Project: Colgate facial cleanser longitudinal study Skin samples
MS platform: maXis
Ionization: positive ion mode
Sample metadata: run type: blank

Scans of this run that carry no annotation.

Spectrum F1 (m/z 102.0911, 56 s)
"Mass","RelativeIntensity"
"102.091","100"
"99.530","20"

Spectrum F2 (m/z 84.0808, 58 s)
"Mass","RelativeIntensity"
"84.082","100"
"84.044","17"

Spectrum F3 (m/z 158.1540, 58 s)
"Mass","RelativeIntensity"
"158.157","100"
"97.103","17"
"123.081","15"
"97.026","15"
"142.080","13"
"97.062","12"
"141.112","8"

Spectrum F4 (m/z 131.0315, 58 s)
"Mass","RelativeIntensity"
"131.029","100"
"99.005","22"
"113.058","15"
"112.992","13"

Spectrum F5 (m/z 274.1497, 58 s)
"Mass","RelativeIntensity"
"91.040","100"
"241.143","31"
"165.015","30"
"195.050","29"
"199.169","29"
"257.207","28"
"225.218","27"
"259.272","27"
"257.175","27"
"164.978","25"
"93.068","24"
"255.271","22"
"198.830","22"
"255.226","22"
"259.226","22"
"126.075","21"
"191.069","21"
"213.149","21"
"234.018","20"
"131.019","20"
"121.985","17"
"192.177","10"

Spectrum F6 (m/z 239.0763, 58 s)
"Mass","RelativeIntensity"
"131.030","100"
"96.995","57"
"138.977","26"
"139.049","26"
"159.124","25"
"187.149","22"
"176.033","21"
"187.108","19"
"107.084","18"
"223.201","12"
"180.105","11"
"220.218","11"
"221.184","10"
"181.087","8"
"177.050","6"
"147.091","5"

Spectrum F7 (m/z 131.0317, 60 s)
"Mass","RelativeIntensity"
"131.034","100"
"131.003","22"
"131.108","11"
"130.090","10"

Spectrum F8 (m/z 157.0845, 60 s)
"Mass","RelativeIntensity"
"116.065","100"
"113.065","93"
"93.067","91"
"83.087","59"
"116.901","34"
"99.042","20"

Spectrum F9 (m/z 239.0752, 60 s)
"Mass","RelativeIntensity"
"131.032","100"
"139.046","15"
"96.995","14"
"177.120","9"
"109.099","9"
"109.072","8"
"149.043","8"
"221.097","8"
"163.012","7"
"195.131","7"
"115.002","6"
"221.061","6"
"158.997","6"
"197.025","5"
"179.013","4"

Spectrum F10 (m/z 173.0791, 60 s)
"Mass","RelativeIntensity"
"173.080","100"
"115.010","26"
"154.047","24"
"95.085","22"
"157.056","22"
"157.084","21"
"113.095","18"
"139.109","17"
"125.986","17"
"131.076","17"
"132.006","16"
"155.071","14"
"155.104","13"
"133.014","5"

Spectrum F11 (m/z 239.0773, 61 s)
"Mass","RelativeIntensity"
"131.031","100"
"132.036","12"
"193.001","12"
"223.207","11"
"174.006","10"
"223.098","10"
"218.041","10"
"223.125","10"
"133.086","9"
"139.041","9"
"149.040","9"
"137.101","9"
"177.112","8"
"221.143","8"
"188.988","8"
"211.939","7"
"149.130","6"
"164.060","5"

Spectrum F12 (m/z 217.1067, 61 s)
"Mass","RelativeIntensity"
"217.105","100"
"183.104","70"
"201.145","58"
"101.057","27"
"199.166","26"
"153.090","24"
"75.041","21"
"149.007","20"
"135.996","18"
"155.090","18"
"200.174","18"
"175.055","16"
"163.109","15"
"193.005","14"
"199.208","12"
"181.082","11"

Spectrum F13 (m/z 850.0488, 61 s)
"Mass","RelativeIntensity"
"807.998","100"
"850.042","32"
"675.973","25"
"809.002","20"
"299.926","12"
"563.959","11"
"655.984","11"
"317.938","9"
"319.932","9"
"339.950","8"
"809.996","8"
"164.960","8"
"807.866","7"
"247.016","7"
"649.215","7"
"268.001","7"
"248.918","7"
"153.993","6"
"227.004","6"
"236.969","6"
"583.911","6"
"321.923","6"

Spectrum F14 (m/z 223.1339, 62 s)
"Mass","RelativeIntensity"
"96.993","100"
"206.195","78"
"115.042","77"
"87.040","60"
"173.050","60"
"189.044","60"
"163.094","59"
"178.058","56"
"189.135","47"
"163.055","18"

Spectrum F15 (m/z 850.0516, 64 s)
"Mass","RelativeIntensity"
"807.997","100"
"850.053","49"
"809.004","41"
"675.969","31"
"359.944","11"
"229.918","9"
"563.981","9"
"319.932","8"
"543.952","8"
"461.983","8"
"243.905","7"
"451.943","7"
"689.219","7"
"247.931","7"
"350.965","7"
"246.931","7"
"379.032","6"
"309.961","6"
"330.998","6"
"320.928","6"
"598.758","6"
"388.979","6"

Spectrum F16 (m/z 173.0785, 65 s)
"Mass","RelativeIntensity"
"173.079","100"
"154.091","15"
"169.006","14"
"150.993","14"
"112.991","12"
"110.109","10"
"131.027","10"
"115.003","10"
"139.106","9"
"137.061","8"
"155.104","7"
"144.101","3"

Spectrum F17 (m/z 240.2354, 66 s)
"Mass","RelativeIntensity"
"240.237","100"
"131.034","96"
"96.994","32"
"139.042","30"
"181.127","29"
"97.098","23"
"109.063","17"
"197.042","16"
"221.137","16"
"197.154","16"
"113.094","14"
"112.991","13"
"201.037","13"
"166.088","12"
"175.028","12"
"181.073","12"
"199.091","9"
"223.914","8"
"221.183","5"

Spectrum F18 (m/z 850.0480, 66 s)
"Mass","RelativeIntensity"
"808.009","100"
"850.045","23"
"808.993","13"
"675.995","11"
"317.936","10"
"357.954","7"
"583.955","6"
"695.988","6"
"319.933","5"
"228.910","4"
"295.194","4"
"296.202","4"
"267.010","4"
"563.974","3"
"541.960","3"
"286.862","3"
"695.879","3"
"236.962","3"
"440.967","3"
"337.951","3"
"372.988","3"
"635.973","3"

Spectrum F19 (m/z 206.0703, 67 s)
"Mass","RelativeIntensity"
"99.004","100"
"175.017","49"
"189.118","17"
"189.075","16"
"172.098","16"
"99.039","14"
"179.017","12"
"99.081","10"
"188.131","9"
"149.038","9"
"189.166","9"
"176.023","8"
"117.016","7"
"100.005","5"
"133.172","4"
"147.029","4"

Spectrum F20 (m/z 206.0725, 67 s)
"Mass","RelativeIntensity"
"99.006","100"
"175.020","29"
"206.072","7"
"189.116","7"
"121.012","5"
"159.022","5"
"158.046","5"
"169.122","5"
"126.982","4"
"115.071","4"
"183.002","4"
"75.041","3"
"164.097","3"

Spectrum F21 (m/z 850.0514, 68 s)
"Mass","RelativeIntensity"
"808.003","100"
"850.048","40"
"809.000","37"
"359.949","9"
"246.923","9"
"675.976","9"
"583.957","7"
"236.957","7"
"635.968","7"
"339.942","6"
"681.011","6"
"735.062","6"
"232.917","5"
"563.950","5"
"655.973","5"
"194.107","5"
"440.014","5"
"447.057","5"
"471.966","5"
"691.930","5"
"225.935","5"
"508.239","5"

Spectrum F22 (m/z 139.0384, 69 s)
"Mass","RelativeIntensity"
"120.955","100"
"97.071","41"

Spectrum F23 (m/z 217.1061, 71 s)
"Mass","RelativeIntensity"
"217.106","100"
"98.978","28"
"129.089","27"
"183.981","24"
"183.097","23"
"154.095","22"
"144.104","19"
"96.052","18"
"183.174","18"
"199.090","18"
"164.155","18"
"200.201","18"
"145.100","15"
"163.150","14"
"157.113","10"

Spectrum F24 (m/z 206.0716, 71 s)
"Mass","RelativeIntensity"
"99.006","100"
"175.022","42"
"206.075","33"
"110.974","13"
"187.105","11"
"179.023","10"
"186.950","10"
"81.032","10"
"189.111","9"
"148.091","9"

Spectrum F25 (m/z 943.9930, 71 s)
"Mass","RelativeIntensity"
"943.990","100"
"302.211","10"
"640.680","8"
"313.056","8"
"470.241","8"
"643.066","8"
"688.959","7"
"578.684","6"
"555.934","5"
"401.449","3"

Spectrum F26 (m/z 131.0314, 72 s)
"Mass","RelativeIntensity"
"131.032","100"
"100.010","8"
"89.059","7"
"99.002","6"
"113.060","6"

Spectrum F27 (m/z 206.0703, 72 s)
"Mass","RelativeIntensity"
"99.006","100"
"175.024","25"
"115.076","9"
"165.009","8"
"203.040","6"
"189.153","6"
"165.035","6"
"129.055","5"
"169.038","5"
"171.138","5"
"100.075","4"
"162.027","4"
"198.150","3"

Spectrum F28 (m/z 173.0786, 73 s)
"Mass","RelativeIntensity"
"173.078","100"
"139.109","15"
"157.085","14"
"157.051","9"
"149.008","7"
"137.058","7"
"131.031","7"
"150.017","7"
"154.088","6"
"99.075","6"
"138.064","6"
"75.043","5"

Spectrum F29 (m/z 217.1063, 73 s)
"Mass","RelativeIntensity"
"217.106","100"
"183.100","43"
"201.144","40"
"115.038","26"
"182.090","25"
"107.969","21"
"173.114","21"
"199.171","19"
"181.160","18"
"185.997","18"
"95.054","16"
"155.145","16"
"199.089","14"
"199.145","12"
"156.075","5"

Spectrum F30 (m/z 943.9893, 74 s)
"Mass","RelativeIntensity"
"109.100","100"
"635.860","75"
"368.801","52"
"756.209","47"
"294.962","46"
"639.731","32"
"449.952","28"
"258.743","23"
"776.969","15"
